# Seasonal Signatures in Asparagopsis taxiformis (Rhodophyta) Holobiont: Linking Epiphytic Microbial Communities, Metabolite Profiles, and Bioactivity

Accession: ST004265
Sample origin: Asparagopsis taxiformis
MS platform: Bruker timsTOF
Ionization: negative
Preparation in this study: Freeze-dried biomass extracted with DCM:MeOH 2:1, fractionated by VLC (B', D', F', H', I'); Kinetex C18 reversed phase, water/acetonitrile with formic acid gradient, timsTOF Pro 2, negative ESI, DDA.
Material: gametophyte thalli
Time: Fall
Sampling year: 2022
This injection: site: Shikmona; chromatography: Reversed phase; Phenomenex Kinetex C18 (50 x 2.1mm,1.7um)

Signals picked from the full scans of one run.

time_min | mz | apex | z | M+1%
6.70 | 1016.188 | 1.8e4 | - | -
6.70 | 508.590 | 1.8e4 | - | -
6.70 | 265.148 | 1.3e4 | - | -
6.70 | 252.833 | 1.2e4 | - | -
6.70 | 444.676 | 1.2e4 | - | -
6.70 | 440.680 | 1.2e4 | - | -
6.70 | 228.833 | 1.2e4 | - | -
6.70 | 500.585 | 1.1e4 | - | -
6.70 | 414.904 | 8.5e3 | - | -
6.73 | 634.505 | 1.1e4 | - | -
6.73 | 632.506 | 1.0e4 | - | -
6.76 | 468.734 | 1.4e4 | - | -
6.76 | 466.736 | 1.2e4 | - | -
6.76 | 292.765 | 1.1e4 | - | -
6.79 | 512.684 | 7.1e4 | 1 | 11
6.79 | 510.686 | 4.9e4 | 1 | 11
6.79 | 286.740 | 3.4e4 | - | -
6.79 | 284.742 | 1.8e4 | - | -
6.79 | 288.738 | 1.7e4 | - | -
6.79 | 418.742 | 1.5e4 | - | -
6.79 | 416.744 | 1.5e4 | - | -
6.79 | 508.688 | 1.1e4 | - | -
6.79 | 294.763 | 1.0e4 | - | -
6.79 | 282.844 | 9.0e3 | - | -
6.82 | 211.134 | 1.3e5 | 1 | 14
6.82 | 167.144 | 3.9e4 | 1 | 11
6.82 | 526.736 | 2.6e4 | 1 | 11
6.82 | 154.064 | 2.2e4 | - | -
6.82 | 558.672 | 1.7e4 | - | -
6.82 | 524.738 | 1.7e4 | - | -
6.82 | 608.660 | 1.6e4 | - | -
6.82 | 560.670 | 1.6e4 | - | -
6.82 | 606.662 | 1.6e4 | - | -
6.82 | 378.729 | 1.6e4 | - | -
6.82 | 376.732 | 1.3e4 | - | -
6.86 | 516.697 | 1.7e4 | - | -
6.86 | 352.849 | 1.5e4 | - | -
6.90 | 332.728 | 2.7e4 | - | -
6.90 | 286.839 | 2.2e4 | - | -
6.90 | 284.841 | 1.1e4 | - | -
6.90 | 288.837 | 1.0e4 | - | -
6.90 | 258.844 | 9.1e3 | - | -
6.93 | 334.726 | 2.6e4 | - | -
6.93 | 464.650 | 1.3e4 | - | -
6.96 | 238.754 | 2.2e5 | - | -
6.96 | 240.752 | 2.1e5 | - | -
6.96 | 236.756 | 6.8e4 | - | -
6.96 | 242.750 | 6.6e4 | - | -
6.96 | 584.504 | 5.8e4 | - | -
6.96 | 424.668 | 4.9e4 | - | -
6.96 | 582.506 | 4.5e4 | - | -
6.96 | 422.669 | 3.4e4 | - | -
6.96 | 466.647 | 2.7e4 | - | -
6.96 | 662.431 | 1.9e4 | - | -
6.96 | 580.507 | 1.9e4 | - | -
6.96 | 468.645 | 1.3e4 | - | -
6.96 | 756.486 | 9.6e3 | - | -
6.99 | 538.582 | 2.1e5 | 1 | 7
6.99 | 542.578 | 1.1e5 | 1 | 7
6.99 | 536.584 | 1.0e5 | 1 | 7
6.99 | 300.837 | 4.2e4 | - | -
6.99 | 502.579 | 3.6e4 | - | -
6.99 | 504.577 | 3.4e4 | - | -
6.99 | 666.427 | 3.0e4 | - | -
6.99 | 664.429 | 3.0e4 | - | -
6.99 | 612.619 | 2.1e4 | - | -
6.99 | 302.835 | 2.1e4 | - | -
6.99 | 614.616 | 2.0e4 | - | -
6.99 | 298.839 | 2.0e4 | - | -
6.99 | 534.586 | 2.0e4 | - | -
6.99 | 668.425 | 1.8e4 | - | -
6.99 | 506.574 | 1.7e4 | - | -
6.99 | 500.581 | 1.7e4 | - | -
6.99 | 380.715 | 1.6e4 | - | -
6.99 | 330.744 | 1.3e4 | - | -
6.99 | 616.614 | 1.1e4 | - | -
6.99 | 610.621 | 1.0e4 | - | -
6.99 | 636.520 | 9.0e3 | - | -
7.05 | 532.693 | 7.2e4 | 1 | 12
7.05 | 530.695 | 5.0e4 | 1 | 11
7.05 | 356.827 | 1.7e4 | - | -
7.05 | 342.938 | 1.7e4 | 1 | 12
7.05 | 199.171 | 1.5e4 | - | -
7.05 | 658.590 | 1.4e4 | - | -
7.05 | 536.689 | 1.3e4 | - | -
7.05 | 528.697 | 1.3e4 | - | -
7.05 | 644.574 | 9.7e3 | - | -
7.05 | 340.940 | 9.6e3 | - | -
7.05 | 358.824 | 9.5e3 | - | -
7.05 | 354.829 | 9.2e3 | - | -
7.05 | 344.829 | 9.2e3 | - | -
7.05 | 660.588 | 8.8e3 | - | -
7.11 | 470.725 | 3.1e4 | 1 | 7
7.16 | 618.491 | 2.1e5 | 1 | 7
7.16 | 616.493 | 1.7e5 | 1 | 7
7.16 | 378.747 | 7.1e4 | 1 | 9
7.16 | 614.495 | 6.6e4 | 1 | 7
7.16 | 622.487 | 6.3e4 | 1 | 7
7.16 | 692.526 | 2.7e4 | - | -
7.16 | 376.749 | 2.6e4 | - | -
